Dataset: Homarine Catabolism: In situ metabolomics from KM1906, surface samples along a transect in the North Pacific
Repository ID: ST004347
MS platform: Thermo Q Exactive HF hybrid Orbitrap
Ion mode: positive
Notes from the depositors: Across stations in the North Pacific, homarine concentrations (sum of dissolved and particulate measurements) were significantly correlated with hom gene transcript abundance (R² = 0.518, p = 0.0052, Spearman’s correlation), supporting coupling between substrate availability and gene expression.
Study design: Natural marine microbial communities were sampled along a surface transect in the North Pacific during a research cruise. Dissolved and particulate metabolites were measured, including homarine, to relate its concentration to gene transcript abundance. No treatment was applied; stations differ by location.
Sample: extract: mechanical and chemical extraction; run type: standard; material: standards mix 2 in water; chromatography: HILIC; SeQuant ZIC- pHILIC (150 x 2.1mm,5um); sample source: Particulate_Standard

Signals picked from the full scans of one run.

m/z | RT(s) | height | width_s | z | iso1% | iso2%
81.045 | 584 | 1.2e5 | 182 | - | - | -
463.132 | 584 | 9.6e4 | 15 | - | - | -
453.098 | 584 | 6.2e4 | 9 | - | - | -
439.143 | 584 | 6.0e4 | 14 | - | - | -
180.159 | 584 | 5.3e4 | 90 | - | - | -
274.274 | 585 | 6.6e4 | 104 | - | - | -
595.159 | 585 | 6.0e4 | 13 | - | - | -
89.071 | 585 | 5.5e4 | 11 | - | - | -
124.002 | 585 | 4.6e4 | 5 | - | - | -
211.079 | 586 | 1.5e5 | 15 | - | - | -
243.135 | 586 | 1.5e5 | 15 | - | - | -
142.050 | 586 | 9.7e4 | 14 | - | - | -
550.191 | 586 | 6.3e4 | 12 | - | - | -
319.107 | 586 | 5.2e4 | 8 | - | - | -
195.122 | 586 | 4.5e4 | 6 | - | - | -
374.049 | 587 | 1.3e5 | 14 | - | - | -
120.037 | 587 | 9.2e4 | 15 | - | - | -
88.113 | 587 | 8.1e4 | 14 | - | - | -
227.293 | 587 | 6.3e4 | 13 | - | - | -
93.041 | 587 | 5.6e4 | 32 | - | - | -
499.064 | 587 | 5.0e4 | 10 | - | - | -
245.025 | 587 | 4.9e4 | 14 | - | - | -
445.193 | 588 | 8.5e4 | 9 | - | - | -
120.066 | 588 | 8.3e4 | 25 | - | - | -
452.217 | 588 | 7.6e4 | 12 | - | - | -
248.170 | 588 | 7.5e4 | 6 | - | - | -
343.154 | 588 | 7.2e4 | 13 | - | - | -
236.073 | 588 | 6.2e4 | 18 | - | - | -
62.019 | 588 | 5.9e4 | 9 | - | - | -
123.957 | 588 | 4.0e4 | 17 | - | - | -
352.067 | 589 | 1.1e5 | 12 | - | - | -
132.077 | 589 | 1.1e5 | 92 | - | - | -
197.140 | 589 | 8.2e4 | 16 | - | - | -
528.240 | 589 | 7.2e4 | 14 | - | - | -
143.048 | 589 | 7.1e4 | 10 | - | - | -
109.076 | 589 | 7.0e4 | 20 | - | - | -
257.153 | 589 | 6.8e4 | 7 | - | - | -
366.144 | 589 | 6.6e4 | 15 | - | - | -
477.082 | 589 | 6.5e4 | 13 | - | - | -
410.108 | 589 | 6.4e4 | 15 | - | - | -
88.022 | 589 | 4.9e4 | 9 | - | - | -
167.154 | 589 | 4.3e4 | 20 | - | - | -
226.053 | 589 | 4.1e4 | 9 | - | - | -
105.045 | 589 | 3.8e4 | 5 | - | - | -
128.071 | 590 | 1.6e5 | 18 | - | - | -
251.037 | 590 | 1.5e5 | 13 | - | - | -
73.029 | 590 | 1.3e5 | 14 | - | - | -
161.096 | 590 | 6.0e4 | 276 | - | - | -
489.181 | 590 | 3.4e4 | 16 | - | - | -
470.235 | 591 | 1.5e5 | 27 | - | - | -
236.149 | 591 | 1.3e5 | 17 | - | - | -
266.124 | 591 | 1.2e5 | 16 | - | - | -
388.126 | 591 | 1.1e5 | 13 | - | - | -
330.085 | 591 | 9.8e4 | 11 | - | - | -
483.230 | 591 | 9.0e4 | 29 | - | - | -
114.055 | 591 | 8.9e4 | 16 | - | - | -
427.182 | 591 | 8.6e4 | 20 | - | - | -
173.081 | 591 | 6.2e4 | 12 | - | - | -
120.024 | 591 | 4.9e4 | 5 | - | - | -
388.145 | 592 | 1.6e5 | 17 | - | - | -
336.326 | 592 | 9.4e4 | 23 | - | - | -
701.259 | 592 | 8.0e4 | 14 | - | - | -
491.110 | 592 | 7.2e4 | 15 | - | - | -
102.055 | 592 | 6.0e4 | 47 | - | - | -
75.045 | 592 | 5.3e4 | 15 | - | - | -
127.039 | 592 | 4.5e4 | 14 | - | - | -
226.107 | 592 | 4.0e4 | 15 | - | - | -
170.092 | 593 | 1.5e5 | 15 | - | - | -
108.012 | 593 | 6.1e4 | 14 | - | - | -
329.280 | 593 | 4.9e4 | 15 | - | - | -
227.183 | 593 | 4.7e4 | 7 | - | - | -
300.074 | 593 | 4.7e4 | 8 | - | - | -
166.050 | 593 | 3.4e4 | 6 | - | - | -
85.029 | 593 | 1.5e5 | 17 | - | - | -
380.122 | 593 | 1.1e5 | 10 | - | - | -
256.111 | 593 | 1.0e5 | 13 | - | - | -
145.049 | 593 | 6.5e4 | 15 | - | - | -
230.140 | 593 | 5.2e4 | 13 | - | - | -
112.076 | 593 | 4.9e4 | 48 | - | - | -
230.248 | 593 | 4.5e4 | 12 | - | - | -
479.094 | 593 | 4.1e4 | 14 | - | - | -
550.119 | 594 | 7.8e4 | 10 | - | - | -
586.177 | 594 | 7.3e4 | 10 | - | - | -
531.190 | 594 | 7.2e4 | 10 | - | - | -
572.100 | 594 | 6.3e4 | 6 | - | - | -
391.113 | 594 | 6.1e4 | 14 | - | - | -
271.274 | 594 | 5.7e4 | 46 | - | - | -
145.986 | 594 | 5.6e4 | 14 | - | - | -
153.060 | 594 | 5.1e4 | 29 | - | - | -
314.147 | 594 | 4.1e4 | 22 | - | - | -
216.067 | 594 | 3.6e4 | 6 | - | - | -
252.144 | 594 | 3.5e4 | 16 | - | - | -
87.064 | 594 | 3.2e4 | 23 | - | - | -
89.108 | 595 | 8.5e4 | 129 | - | - | -
140.038 | 595 | 6.7e4 | 13 | - | - | -
424.086 | 595 | 5.0e4 | 14 | - | - | -
358.171 | 596 | 1.6e5 | 14 | - | - | -
97.029 | 596 | 7.7e4 | 15 | - | - | -
343.296 | 596 | 7.4e4 | 121 | - | - | -
236.113 | 596 | 5.9e4 | 26 | - | - | -
101.108 | 596 | 4.8e4 | 9 | - | - | -
735.066 | 596 | 3.5e4 | 14 | - | - | -
103.956 | 596 | 3.5e4 | 23 | - | - | -
106.075 | 596 | 2.6e4 | 39 | - | - | -
261.115 | 597 | 1.5e5 | 18 | - | - | -
134.081 | 597 | 7.3e4 | 15 | - | - | -
459.041 | 597 | 7.0e4 | 10 | - | - | -
201.076 | 597 | 6.8e4 | 10 | - | - | -
225.073 | 597 | 6.2e4 | 19 | - | - | -
381.063 | 597 | 5.5e4 | 11 | - | - | -
713.084 | 597 | 5.0e4 | 10 | - | - | -
419.316 | 597 | 3.5e4 | 44 | - | - | -
289.248 | 597 | 3.3e4 | 39 | - | - | -
105.068 | 597 | 2.7e4 | 33 | - | - | -
691.102 | 598 | 9.4e4 | 12 | - | - | -
316.160 | 598 | 8.7e4 | 12 | - | - | -
157.134 | 598 | 6.2e4 | 52 | - | - | -
515.034 | 598 | 6.1e4 | 15 | - | - | -
299.071 | 598 | 5.8e4 | 16 | - | - | -
128.107 | 598 | 4.0e4 | 12 | - | - | -
128.026 | 598 | 3.3e4 | 6 | - | - | -
167.070 | 598 | 3.2e4 | 6 | - | - | -
165.114 | 599 | 1.1e5 | 161 | - | - | -
424.032 | 599 | 9.7e4 | 16 | - | - | -
84.064 | 599 | 5.0e4 | 84 | - | - | -
98.097 | 599 | 4.1e4 | 35 | - | - | -
187.144 | 599 | 4.0e4 | 27 | - | - | -
125.090 | 599 | 3.7e4 | 20 | - | - | -
399.109 | 599 | 3.4e4 | 40 | - | - | -
93.070 | 599 | 2.9e4 | 12 | - | - | -
86.097 | 599 | 2.8e4 | 13 | - | - | -
174.113 | 599 | 2.7e4 | 5 | - | - | -
123.081 | 599 | 2.7e4 | 63 | - | - | -
112.062 | 600 | 1.0e5 | 13 | - | - | -
208.118 | 600 | 6.3e4 | 10 | - | - | -
409.063 | 600 | 5.7e4 | 15 | - | - | -
189.114 | 600 | 4.0e4 | 15 | - | - | -
170.118 | 600 | 3.4e4 | 22 | - | - | -
112.087 | 600 | 3.1e4 | 31 | - | - | -
241.060 | 600 | 2.9e4 | 34 | - | - | -
88.022 | 600 | 2.5e4 | 7 | - | - | -
227.183 | 600 | 2.2e4 | 5 | - | - | -
622.136 | 601 | 4.5e4 | 12 | - | - | -
257.153 | 601 | 3.9e4 | 10 | - | - | -
340.348 | 601 | 3.4e4 | 12 | - | - | -
129.102 | 601 | 3.1e4 | 23 | - | - | -
120.056 | 601 | 3.1e4 | 19 | - | - | -
209.978 | 601 | 3.0e4 | 8 | - | - | -
431.384 | 601 | 2.8e4 | 18 | - | - | -
492.324 | 602 | 4.3e4 | 73 | - | - | -
198.185 | 602 | 3.9e4 | 36 | - | - | -
141.091 | 602 | 2.9e4 | 42 | - | - | -
227.175 | 602 | 2.4e4 | 15 | - | - | -
81.070 | 602 | 2.1e4 | 38 | - | - | -
105.045 | 603 | 4.4e4 | 18 | - | - | -
244.118 | 603 | 4.3e4 | 25 | - | - | -
129.066 | 603 | 3.7e4 | 13 | - | - | -
96.056 | 603 | 3.2e4 | 13 | - | - | -
84.081 | 603 | 2.9e4 | 40 | - | - | -
344.155 | 604 | 1.1e5 | 11 | 1 | 23 | -
446.014 | 604 | 7.3e4 | 16 | - | - | -
390.019 | 604 | 6.9e4 | 14 | - | - | -
369.040 | 604 | 5.1e4 | 15 | - | - | -
77.043 | 604 | 3.5e4 | 37 | - | - | -
366.373 | 604 | 3.2e4 | 38 | - | - | -
354.051 | 604 | 8.8e4 | 77 | - | - | -
156.048 | 604 | 8.8e4 | 19 | - | - | -
435.103 | 604 | 4.1e4 | 9 | - | - | -
85.051 | 604 | 3.1e4 | 15 | - | - | -
298.041 | 604 | 2.7e4 | 18 | - | - | -
251.985 | 604 | 2.3e4 | 27 | - | - | -
514.225 | 605 | 3.6e4 | 11 | - | - | -
182.048 | 605 | 2.8e4 | 34 | - | - | -
122.060 | 605 | 2.3e4 | 29 | - | - | -
202.053 | 606 | 6.2e4 | 17 | - | - | -
67.042 | 606 | 4.1e4 | 19 | - | - | -
107.061 | 606 | 2.2e4 | 18 | - | - | -
131.082 | 607 | 7.6e4 | 21 | - | - | -
429.083 | 607 | 3.6e4 | 12 | - | - | -
303.137 | 607 | 3.6e4 | 17 | - | - | -
368.425 | 607 | 2.8e4 | 13 | - | - | -
340.268 | 607 | 2.6e4 | 17 | - | - | -
208.170 | 607 | 2.3e4 | 34 | - | - | -
328.187 | 607 | 2.2e4 | 6 | - | - | -
123.117 | 607 | 2.2e4 | 12 | - | - | -
385.093 | 608 | 7.0e4 | 16 | - | - | -
253.068 | 608 | 3.8e4 | 22 | - | - | -
115.087 | 608 | 3.7e4 | 36 | - | - | -
358.201 | 608 | 3.4e4 | 38 | - | - | -
234.134 | 608 | 2.5e4 | 43 | - | - | -
420.332 | 608 | 2.3e4 | 32 | - | - | -
216.160 | 608 | 2.3e4 | 21 | - | - | -
260.151 | 608 | 2.3e4 | 22 | - | - | -
242.046 | 609 | 1.6e5 | 16 | - | - | -
60.058 | 609 | 7.6e4 | 6 | - | - | -
134.019 | 609 | 6.1e4 | 13 | - | - | -
264.028 | 609 | 5.9e4 | 16 | - | - | -
276.145 | 609 | 2.2e4 | 8 | - | - | -
96.033 | 609 | 2.2e4 | 6 | - | - | -
110.060 | 610 | 5.5e4 | 23 | - | - | -
